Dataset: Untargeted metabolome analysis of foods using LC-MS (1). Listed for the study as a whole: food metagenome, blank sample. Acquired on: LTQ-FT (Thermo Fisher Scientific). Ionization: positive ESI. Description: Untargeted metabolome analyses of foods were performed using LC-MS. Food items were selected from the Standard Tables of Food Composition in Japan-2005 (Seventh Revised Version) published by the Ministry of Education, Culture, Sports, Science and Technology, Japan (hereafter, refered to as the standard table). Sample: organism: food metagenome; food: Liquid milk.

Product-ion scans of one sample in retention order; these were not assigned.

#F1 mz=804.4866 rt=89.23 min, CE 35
{"mz": [373.3523, 397.1696, 417.0287, 549.3621, 576.9197, 588.3401, 681.3100, 683.1997, 787.3552], "int": [7, 4, 5, 5, 4, 4, 3, 16, 100]}

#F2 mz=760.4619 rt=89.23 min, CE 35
{"mz": [249.0351, 279.8639, 311.1995, 312.2851, 357.8623, 418.1193, 507.1046, 594.3726, 622.3997, 639.2470, 640.1714, 743.0715, 744.3254], "int": [6, 4, 9, 4, 4, 9, 4, 10, 6, 8, 17, 4, 100]}

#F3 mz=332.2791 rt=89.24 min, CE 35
{"mz": [211.1986, 239.1870, 243.1117, 279.2057, 283.0412, 288.0653, 301.1407, 314.3737, 315.2191], "int": [26, 10, 17, 40, 19, 12, 16, 100, 65]}

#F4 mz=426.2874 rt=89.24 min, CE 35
{"mz": [134.9895, 281.3340, 284.0240, 294.3281, 307.3425, 334.3056, 337.2723, 350.9136, 363.0076, 365.3513, 380.3924, 407.7968, 408.4991, 409.8141], "int": [10, 56, 100, 18, 13, 18, 39, 30, 19, 60, 15, 25, 49, 44]}

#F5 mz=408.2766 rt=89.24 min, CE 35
{"mz": [171.1825, 239.2335, 251.2029, 287.0069, 341.2644, 372.3246, 375.9992, 390.4265, 391.0575], "int": [47, 47, 46, 34, 100, 54, 47, 43, 28]}

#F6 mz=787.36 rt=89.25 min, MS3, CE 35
{"mz": [306.2022, 309.3333, 373.5264, 387.1324, 507.3410, 533.5922, 704.2700, 743.3111, 768.9061], "int": [77, 13, 32, 17, 13, 24, 26, 21, 100]}

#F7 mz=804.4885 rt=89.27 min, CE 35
{"mz": [267.8486, 280.2978, 293.3219, 311.1859, 373.2526, 374.4394, 486.4081, 568.1595, 683.2967, 684.3257, 725.3124, 744.4873, 787.4754, 788.4526], "int": [4, 4, 3, 5, 6, 7, 5, 3, 15, 15, 3, 5, 69, 100]}

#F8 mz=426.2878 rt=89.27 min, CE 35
{"mz": [170.7990, 173.1574, 181.0257, 244.9732, 299.3722, 330.8875, 357.1854, 365.7578, 390.9386, 408.3046, 409.2507], "int": [10, 4, 8, 10, 19, 16, 4, 14, 11, 100, 8]}

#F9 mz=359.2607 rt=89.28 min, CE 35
{"mz": [99.9224, 153.0710, 251.2590, 265.2624, 341.2357], "int": [6, 3, 27, 7, 100]}

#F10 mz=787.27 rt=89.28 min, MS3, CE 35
{"mz": [281.2975, 311.0539, 315.3701, 373.2780, 626.5499, 637.7379, 683.6820, 747.7339], "int": [57, 46, 44, 79, 13, 52, 28, 100]}

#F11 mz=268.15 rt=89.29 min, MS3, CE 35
{"mz": [184.1288, 212.1270, 252.1683], "int": [5, 100, 4]}

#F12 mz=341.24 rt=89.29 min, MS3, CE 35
{"mz": [105.0605, 120.8915, 123.1003, 124.9288, 135.0122, 150.8832, 165.0462, 169.1944, 171.1006, 173.3646, 175.3458, 186.9770, 205.1104, 233.2913, 235.1592, 247.5517, 251.3523, 271.2106, 285.0499, 296.9791, 323.2390, 323.8580], "int": [10, 28, 12, 11, 25, 18, 13, 38, 27, 18, 9, 29, 72, 90, 13, 68, 69, 10, 9, 35, 100, 9]}

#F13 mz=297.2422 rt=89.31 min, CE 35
{"mz": [122.9861, 139.0861, 143.1564, 169.1087, 196.9781, 211.0221, 225.1577, 237.2190, 239.1539, 256.9893, 279.2138], "int": [3, 4, 4, 3, 7, 9, 6, 5, 18, 5, 100]}

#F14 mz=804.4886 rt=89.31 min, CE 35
{"mz": [286.9261, 309.0214, 341.0889, 367.2583, 373.1380, 417.3679, 441.4318, 445.0724, 459.6831, 461.1075, 550.3867, 594.3145, 596.2950, 683.9973, 707.3548, 744.2454, 787.8839, 788.4880], "int": [30, 9, 8, 22, 4, 27, 4, 15, 15, 9, 8, 4, 19, 8, 5, 28, 100, 87]}

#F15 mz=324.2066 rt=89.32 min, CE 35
{"mz": [268.2118], "int": [100]}

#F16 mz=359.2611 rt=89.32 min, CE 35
{"mz": [251.3041, 315.3586, 323.1977, 341.2430], "int": [23, 3, 3, 100]}

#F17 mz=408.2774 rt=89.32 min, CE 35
{"mz": [123.1640, 135.0140, 167.1377, 170.8610, 185.1628, 193.1341, 208.8101, 210.9561, 295.1528, 316.2228, 330.2653, 359.2501, 366.7008], "int": [35, 15, 19, 74, 100, 32, 56, 20, 53, 24, 53, 35, 33]}

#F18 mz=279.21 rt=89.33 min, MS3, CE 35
{"mz": [94.7844, 106.9064, 109.0951, 131.0848, 133.0165, 137.0170, 159.2511, 168.9745, 170.8781, 183.0378, 185.2642, 203.1069, 219.2164, 221.2526, 229.0417, 231.1439, 233.1409, 237.3244, 243.1535, 250.2542, 251.3270, 261.3158], "int": [54, 18, 100, 52, 33, 43, 18, 68, 23, 71, 77, 71, 22, 67, 27, 33, 39, 67, 74, 18, 36, 90]}

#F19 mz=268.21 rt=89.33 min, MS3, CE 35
{"mz": [121.0015, 184.1582, 212.0097], "int": [3, 3, 100]}

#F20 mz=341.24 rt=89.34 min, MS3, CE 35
{"mz": [98.9693, 121.0251, 130.9987, 135.0754, 137.0358, 139.0133, 145.2845, 149.1687, 151.2796, 158.7919, 173.2089, 177.3492, 183.1694, 187.0664, 197.1054, 201.1314, 231.2192, 233.2804, 247.3874, 251.2732, 257.0609, 323.3760], "int": [11, 13, 18, 35, 23, 11, 14, 31, 13, 51, 12, 16, 10, 15, 9, 9, 10, 63, 14, 29, 14, 100]}

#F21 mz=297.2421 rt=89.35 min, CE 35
{"mz": [138.9718, 171.1411, 183.0311, 197.2043, 211.2072, 223.2308, 225.0656, 237.2379, 239.2176, 261.2564, 279.2344, 280.1586], "int": [3, 5, 5, 5, 9, 4, 9, 5, 23, 5, 100, 4]}

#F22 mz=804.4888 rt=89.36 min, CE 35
{"mz": [252.0799, 265.2975, 309.2634, 353.2707, 445.3813, 506.0901, 682.2537, 683.5746, 684.4680, 699.2696, 787.4910, 788.3253], "int": [8, 4, 4, 4, 4, 3, 7, 9, 18, 6, 24, 100]}

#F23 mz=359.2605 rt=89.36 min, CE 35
{"mz": [251.2262, 265.3340, 323.2735, 341.2696], "int": [20, 21, 4, 100]}

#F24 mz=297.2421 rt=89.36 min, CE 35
{"mz": [184.9897, 199.1951, 220.9770, 224.9401, 263.2429, 281.2390], "int": [4, 9, 5, 6, 15, 100]}

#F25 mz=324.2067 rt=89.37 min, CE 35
{"mz": [212.0795, 268.2071], "int": [4, 100]}

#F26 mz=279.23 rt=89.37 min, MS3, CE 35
{"mz": [80.6914, 85.1173, 94.8510, 109.0374, 122.9406, 132.8391, 137.1472, 151.2009, 154.9248, 161.0836, 168.9218, 175.2380, 182.9680, 197.2132, 201.1708, 203.2523, 209.2245, 221.1916, 235.1838, 237.3960, 243.3050, 261.2806], "int": [7, 7, 6, 9, 19, 10, 25, 7, 6, 9, 13, 11, 19, 10, 19, 11, 12, 87, 11, 16, 39, 100]}

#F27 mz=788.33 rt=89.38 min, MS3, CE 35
{"mz": [312.2139, 359.4417, 398.4162, 415.1965, 444.3776, 444.9840, 459.4861, 524.4787, 579.5009, 594.6102, 684.1920], "int": [30, 30, 30, 63, 32, 100, 50, 22, 61, 30, 34]}

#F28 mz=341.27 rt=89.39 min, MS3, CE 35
{"mz": [104.9008, 111.2586, 118.9311, 121.0056, 123.2082, 135.1486, 145.2083, 148.9464, 159.0322, 165.1811, 172.7333, 183.2495, 186.9486, 188.8942, 211.1110, 233.2339, 247.3182, 251.3216, 273.1075, 299.4009, 305.5628, 323.3149], "int": [3, 8, 4, 28, 4, 48, 4, 12, 11, 4, 4, 7, 7, 27, 4, 100, 23, 100, 7, 6, 5, 68]}

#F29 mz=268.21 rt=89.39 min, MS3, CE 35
{"mz": [212.0585, 252.2193], "int": [100, 6]}

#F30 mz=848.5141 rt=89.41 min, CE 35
{"mz": [339.4007, 357.2420, 373.2629, 397.1271, 417.1730, 427.0319, 683.6426, 694.0062, 727.2869, 787.2585, 830.8064, 831.4402], "int": [4, 5, 13, 4, 3, 3, 3, 4, 18, 6, 11, 100]}

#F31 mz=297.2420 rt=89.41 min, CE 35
{"mz": [123.0793, 134.9477, 153.0948, 169.0269, 183.0783, 197.0415, 211.0786, 221.1205, 225.1720, 237.1868, 239.1845, 251.1572, 257.1806, 261.2371, 279.1635, 280.1709], "int": [4, 3, 3, 4, 6, 8, 5, 8, 9, 5, 21, 5, 3, 4, 100, 3]}

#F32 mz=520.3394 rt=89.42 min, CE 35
{"mz": [184.1360, 502.4932], "int": [21, 100]}

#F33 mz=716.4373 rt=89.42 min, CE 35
{"mz": [311.3663, 313.2311, 373.2656, 375.2990, 593.2880, 595.2916, 694.2502, 699.3339], "int": [6, 4, 5, 4, 5, 5, 3, 100]}

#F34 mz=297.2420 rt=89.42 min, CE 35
{"mz": [157.1019, 184.8602, 241.1833, 258.1709, 263.1926, 280.6991, 281.3156], "int": [7, 5, 9, 4, 23, 20, 100]}

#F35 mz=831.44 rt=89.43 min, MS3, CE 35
{"mz": [305.4577, 353.3270, 373.2332, 399.5117, 401.4888, 429.3914, 463.0418, 549.5543, 637.3099, 662.6180, 725.5422, 727.4747, 743.7055, 788.8169], "int": [27, 25, 81, 13, 35, 23, 46, 13, 35, 39, 33, 100, 54, 25]}

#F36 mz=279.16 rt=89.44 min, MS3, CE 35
{"mz": [105.0222, 109.0530, 132.9652, 135.1383, 147.1099, 149.1604, 151.1565, 161.1558, 162.9584, 165.0729, 168.9808, 179.3448, 183.0359, 189.1484, 203.0342, 219.2975, 221.1565, 235.1983, 237.1887, 243.2115, 251.3314, 261.3118], "int": [5, 18, 7, 8, 6, 11, 9, 6, 5, 11, 10, 5, 13, 5, 6, 19, 62, 20, 11, 37, 6, 100]}

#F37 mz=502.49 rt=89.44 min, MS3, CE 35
{"mz": [147.2548, 176.6199, 422.6242, 443.4162], "int": [4, 9, 7, 100]}

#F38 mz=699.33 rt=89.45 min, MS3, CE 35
{"mz": [225.0338, 251.2999, 265.3495, 267.2041, 271.3425, 299.1293, 313.3413, 373.1910, 419.1424, 549.6176, 593.3773, 595.3447, 611.3349, 655.2305], "int": [42, 57, 22, 7, 64, 7, 43, 38, 59, 14, 8, 100, 10, 24]}

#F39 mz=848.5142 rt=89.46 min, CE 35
{"mz": [353.3051, 355.3257, 373.2354, 417.0561, 441.1455, 611.4860, 681.4438, 727.2689, 787.2195, 831.3656], "int": [4, 5, 11, 3, 3, 3, 4, 14, 5, 100]}

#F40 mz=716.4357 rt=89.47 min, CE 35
{"mz": [373.1458, 593.2427, 595.2801, 699.2596], "int": [5, 3, 11, 100]}

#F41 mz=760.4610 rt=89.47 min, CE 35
{"mz": [249.0232, 308.8376, 329.2680, 373.3615, 397.1163, 399.0468, 416.9439, 592.8596, 639.2858, 654.9822, 681.4263, 725.2500, 742.8638, 743.4828], "int": [3, 3, 5, 7, 3, 3, 14, 4, 18, 3, 8, 3, 33, 100]}

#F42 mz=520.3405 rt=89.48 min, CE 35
{"mz": [184.0898, 502.3896], "int": [24, 100]}

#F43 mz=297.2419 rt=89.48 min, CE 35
{"mz": [131.9515, 161.0589, 169.0228, 185.0331, 239.2334, 256.8604, 281.2726], "int": [4, 3, 3, 18, 3, 5, 100]}

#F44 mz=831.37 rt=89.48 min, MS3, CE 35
{"mz": [328.1273, 397.2439, 441.2928, 462.8080, 567.1985, 637.0153, 727.3985, 743.3871, 758.3568, 787.6016], "int": [12, 8, 26, 36, 20, 10, 100, 29, 50, 17]}

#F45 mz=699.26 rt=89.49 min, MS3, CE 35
{"mz": [225.0281, 249.1146, 251.4604, 253.2999, 271.0591, 313.3873, 373.2195, 401.3921, 415.1849, 479.8191, 592.9343, 595.3796, 655.1998], "int": [11, 13, 14, 25, 34, 89, 16, 66, 54, 35, 40, 68, 100]}

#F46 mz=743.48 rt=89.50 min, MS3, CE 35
{"mz": [249.2133, 251.3634, 372.7173, 601.8284, 637.3608, 639.3948, 699.4719, 725.5543], "int": [19, 23, 19, 19, 69, 100, 32, 20]}

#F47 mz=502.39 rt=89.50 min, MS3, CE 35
{"mz": [162.9939, 391.9634, 443.2294], "int": [26, 6, 100]}

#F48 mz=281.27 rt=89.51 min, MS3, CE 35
{"mz": [98.9700, 126.9078, 161.9771, 182.9674, 205.3857, 238.8557, 245.5400, 253.1616, 263.2958], "int": [20, 12, 13, 11, 11, 34, 20, 18, 100]}

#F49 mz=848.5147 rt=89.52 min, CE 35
{"mz": [373.2179, 397.0898, 417.1708, 485.1351, 489.0470, 507.2938, 567.1906, 727.2985, 731.3072, 768.0534, 787.3550, 813.3985, 831.3617], "int": [14, 5, 12, 4, 3, 4, 4, 18, 4, 5, 8, 3, 100]}

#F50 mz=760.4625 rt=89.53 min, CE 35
{"mz": [373.2523, 639.3530, 699.3322, 743.2297], "int": [5, 11, 4, 100]}

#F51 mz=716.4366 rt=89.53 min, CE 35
{"mz": [311.2090, 373.1837, 416.9450, 595.3229, 611.1107, 699.2252], "int": [3, 4, 5, 12, 5, 100]}

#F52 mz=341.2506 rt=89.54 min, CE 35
{"mz": [305.2509, 323.2836], "int": [3, 100]}

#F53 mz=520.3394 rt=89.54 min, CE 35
{"mz": [184.0611, 296.9215, 502.3708, 510.7742], "int": [26, 4, 100, 5]}

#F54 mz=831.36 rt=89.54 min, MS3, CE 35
{"mz": [251.2916, 727.3598, 743.4294, 787.0679, 813.4242], "int": [37, 61, 100, 21, 23]}

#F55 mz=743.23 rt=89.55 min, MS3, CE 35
{"mz": [327.0547, 339.3052, 639.4526], "int": [87, 71, 100]}

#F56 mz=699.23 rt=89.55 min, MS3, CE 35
{"mz": [207.4111, 220.6461, 225.1700, 243.0691, 247.9220, 248.9099, 271.3057, 309.1771, 311.1013, 312.9980, 329.3087, 359.2111, 373.0434, 374.7862, 401.2370, 417.1368, 445.2727, 507.1086, 593.2654, 595.3653, 611.3024, 655.3775], "int": [9, 9, 50, 7, 6, 8, 17, 17, 36, 13, 13, 7, 17, 6, 9, 19, 9, 7, 15, 100, 7, 36]}

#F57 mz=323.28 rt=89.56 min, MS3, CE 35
{"mz": [103.0913, 135.0779, 140.7914, 145.0860, 155.0833, 158.8805, 167.2867, 169.1561, 183.0598, 193.2944, 197.0792, 204.9884, 209.0279, 217.4390, 245.3008, 246.9832, 265.2578, 276.9043, 287.3020, 295.2724, 303.1658, 305.3096], "int": [6, 8, 5, 7, 13, 5, 5, 31, 81, 7, 27, 6, 14, 15, 17, 12, 11, 5, 22, 20, 11, 100]}

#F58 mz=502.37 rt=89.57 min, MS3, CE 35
{"mz": [163.0516, 181.1970, 245.3877, 443.3716, 474.5513], "int": [9, 11, 7, 100, 16]}

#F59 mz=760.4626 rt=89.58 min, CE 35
{"mz": [373.2191, 639.3307, 743.2591], "int": [5, 13, 100]}

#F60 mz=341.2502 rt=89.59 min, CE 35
{"mz": [168.9828, 247.2390, 313.1548, 323.3397], "int": [4, 5, 3, 100]}
